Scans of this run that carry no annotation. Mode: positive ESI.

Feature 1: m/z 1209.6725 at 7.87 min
175.151 10
185.133 8
215.178 6
909.550 7
969.590 7
1029.605 7
1030.617 9
1087.637 7
1089.632 11
1090.614 9
1149.661 17
1150.626 15
1151.659 7
1205.721 22
1206.696 12
1207.264 8
1207.695 49
1209.672 100

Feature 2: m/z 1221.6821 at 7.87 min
131.087 17
145.100 21
161.132 11
171.116 11
185.133 13
189.174 12
197.133 11
217.194 12
269.196 12
741.536 13
1043.633 18
1055.717 14
1101.621 15
1161.656 23
1163.665 21
1218.618 11
1219.094 13
1221.674 100

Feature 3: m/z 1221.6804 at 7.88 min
121.103 19
131.081 19
133.087 17
161.133 15
169.101 15
199.148 15
221.140 15
225.164 14
241.189 12
685.504 12
921.589 20
1055.704 23
1098.604 12
1101.616 16
1161.662 14
1218.102 14
1220.106 22
1221.679 100

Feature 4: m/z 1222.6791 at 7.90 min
175.143 12
921.579 12
923.567 11
981.547 11
983.512 12
1041.613 14
1055.722 14
1056.698 18
1101.622 12
1101.666 12
1102.637 20
1161.652 24
1163.640 15
1163.700 11
1192.672 14
1219.283 12
1219.661 12
1222.682 100

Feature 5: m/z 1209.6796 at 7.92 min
133.089 7
173.130 11
177.112 7
185.128 6
187.145 6
1029.620 10
1055.706 6
1087.646 7
1089.632 18
1090.640 6
1149.655 21
1150.663 13
1178.116 7
1205.713 9
1206.674 9
1206.747 6
1207.688 17
1209.681 100

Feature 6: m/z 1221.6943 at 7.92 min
133.087 14
161.133 11
166.083 7
171.120 12
177.165 8
185.135 12
187.146 10
981.581 8
1074.580 7
1099.542 8
1101.632 10
1102.642 9
1161.673 8
1218.615 8
1218.786 7
1219.651 10
1219.724 10
1221.678 100

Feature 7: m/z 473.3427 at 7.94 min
87.043 3
89.060 9
115.112 7
133.086 36
155.098 12
157.094 4
169.109 4
171.139 8
175.131 4
177.112 4
218.094 3
222.104 4
311.295 100
312.296 16
313.304 4
363.159 6
369.229 4
471.326 9

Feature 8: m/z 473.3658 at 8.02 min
87.046 7
115.112 11
117.089 41
127.038 8
131.086 7
155.104 7
175.134 14
176.138 8
208.219 11
221.132 7
247.094 8
251.157 9
283.271 9
311.296 100
312.296 20
355.103 7
407.308 8
471.330 20

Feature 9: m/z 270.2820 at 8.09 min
83.088 5
87.043 4
97.098 5
110.106 5
111.117 3
211.169 8
214.213 3
226.243 5
258.151 4
270.279 100

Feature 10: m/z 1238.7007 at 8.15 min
87.043 23
149.135 28
173.132 30
181.097 22
221.136 38
229.191 23
668.584 22
937.593 23
1089.296 22
1117.662 33
1177.676 42
1178.673 56
1180.633 23
1209.140 26
1234.728 27
1235.742 40
1236.718 32
1238.698 100

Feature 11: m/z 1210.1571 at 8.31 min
117.066 43
123.118 41
143.085 52
145.105 66
149.133 40
157.096 47
201.166 66
293.228 48
1029.683 50
1089.640 55
1148.680 44
1149.644 96
1150.678 75
1151.651 45
1155.653 50
1175.083 43
1207.723 100
1210.151 71

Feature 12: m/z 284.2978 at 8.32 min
112.080 100
148.156 52
177.110 85
200.200 82
248.236 88
259.887 82
282.268 64

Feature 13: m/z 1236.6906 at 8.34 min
87.043 100
131.086 62
161.130 87
177.113 77
205.191 57
291.226 67
493.359 56
698.467 56
811.453 52
1057.636 72
1089.590 72
1117.690 87
1144.660 55
1149.136 52
1175.720 61
1177.686 96
1233.653 72
1236.700 93

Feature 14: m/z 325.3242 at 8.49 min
87.041 6
95.089 3
130.120 2
245.226 3
266.289 2
284.294 100
285.299 18
286.288 2
286.857 2
297.193 2
325.323 5

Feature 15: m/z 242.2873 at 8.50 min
85.101 5
151.146 3
168.024 8
181.119 5
242.286 100

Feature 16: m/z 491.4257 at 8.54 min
89.059 36
133.083 56
177.112 21
220.112 6
221.141 6
233.188 6
239.155 12
240.146 7
253.290 10
311.294 100
312.300 19
385.365 10
419.930 6
447.406 7
471.407 7
488.323 6
489.325 8
491.427 26

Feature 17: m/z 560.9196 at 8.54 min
81.032 6
86.059 19
115.111 28
117.090 70
130.085 10
131.098 6
159.910 5
171.140 7
173.151 14
174.153 5
175.132 40
233.178 19
291.217 11
310.285 6
414.126 6
557.440 100
558.444 91
559.378 12

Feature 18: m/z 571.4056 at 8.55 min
81.033 19
99.080 7
115.113 39
117.091 35
173.152 40
174.155 11
175.131 14
185.136 23
214.154 16
232.198 8
243.174 14
255.155 9
289.237 9
291.223 10
309.228 6
487.330 9
569.318 7
569.405 100

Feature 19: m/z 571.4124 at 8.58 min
81.032 24
82.037 12
99.077 12
115.112 100
117.090 50
159.136 11
173.152 97
174.157 19
175.134 28
185.130 12
214.153 18
231.195 47
233.170 17
243.174 15
289.239 13
429.279 14
463.369 13
569.406 75

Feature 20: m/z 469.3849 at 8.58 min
109.104 4
150.137 2
153.006 2
168.051 2
229.217 2
284.157 2
286.026 2
299.258 2
313.280 2
357.258 3
426.142 2
453.035 2
453.350 3
466.381 2
466.537 14
467.333 26
467.539 17
469.387 100

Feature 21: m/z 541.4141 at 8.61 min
87.045 10
107.092 8
142.024 6
143.025 5
145.085 10
171.135 7
175.134 7
184.174 6
205.130 6
215.126 5
227.199 6
259.153 10
283.263 6
357.071 5
429.287 7
538.531 8
539.542 8
541.408 100

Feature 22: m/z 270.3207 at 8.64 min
85.101 100
240.045 73
253.075 61

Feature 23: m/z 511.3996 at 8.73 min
89.059 4
98.984 3
117.088 4
133.085 3
161.134 4
175.128 5
224.956 4
227.200 8
244.162 4
283.170 7
283.265 4
365.335 4
374.352 3
467.393 4
493.417 4
508.585 13
509.286 5
511.400 100

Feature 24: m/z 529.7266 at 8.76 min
87.045 9
99.080 18
115.073 11
117.091 100
146.111 24
150.110 9
165.131 8
172.925 14
175.132 71
204.152 15
233.173 31
278.297 11
337.306 9
339.324 12
340.327 11
349.253 16
527.380 9
527.427 18

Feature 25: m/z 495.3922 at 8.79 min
98.984 100
116.995 8
156.986 3
157.993 2
205.104 3
229.062 2
254.275 4
267.173 25
268.179 11
269.807 4
309.192 3
319.342 3
330.810 3
435.356 21
436.370 3
450.343 3
457.343 4
491.856 3

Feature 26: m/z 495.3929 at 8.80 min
85.105 3
97.103 3
98.985 100
99.078 2
115.077 3
116.994 8
131.105 2
144.141 3
155.008 4
210.078 2
267.172 19
268.173 4
285.180 4
435.356 14
436.366 7
457.306 2
457.348 5
493.351 3

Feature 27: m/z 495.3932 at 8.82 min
80.976 3
85.102 2
86.103 2
98.984 100
110.071 2
116.997 3
123.119 2
183.115 2
212.161 2
267.173 27
270.317 2
375.257 2
405.226 2
435.351 20
436.358 6
457.236 3
457.339 7
493.541 4

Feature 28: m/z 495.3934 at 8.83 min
98.983 100
99.116 2
116.993 12
137.009 2
155.014 2
219.184 2
221.140 3
224.164 3
267.173 18
268.170 3
279.182 2
283.175 4
292.249 3
435.358 18
436.367 6
452.097 2
457.341 7
475.398 4

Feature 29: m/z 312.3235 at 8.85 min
122.097 86
123.117 74
131.069 63
185.094 51
267.171 91
270.285 57
270.323 71
271.289 100
310.307 66

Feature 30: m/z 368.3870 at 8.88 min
87.043 6
117.096 8
143.083 7
145.102 5
155.108 7
156.093 7
161.121 5
165.095 5
179.059 9
219.122 6
334.352 4
347.826 12
366.199 6
366.301 9
366.370 5
368.391 100

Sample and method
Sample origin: Homo sapiens
Acquired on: maXis
Study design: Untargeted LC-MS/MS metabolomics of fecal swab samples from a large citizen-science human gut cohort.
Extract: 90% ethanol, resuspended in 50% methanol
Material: feces
Data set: AmericanGut3K dataset
Accession: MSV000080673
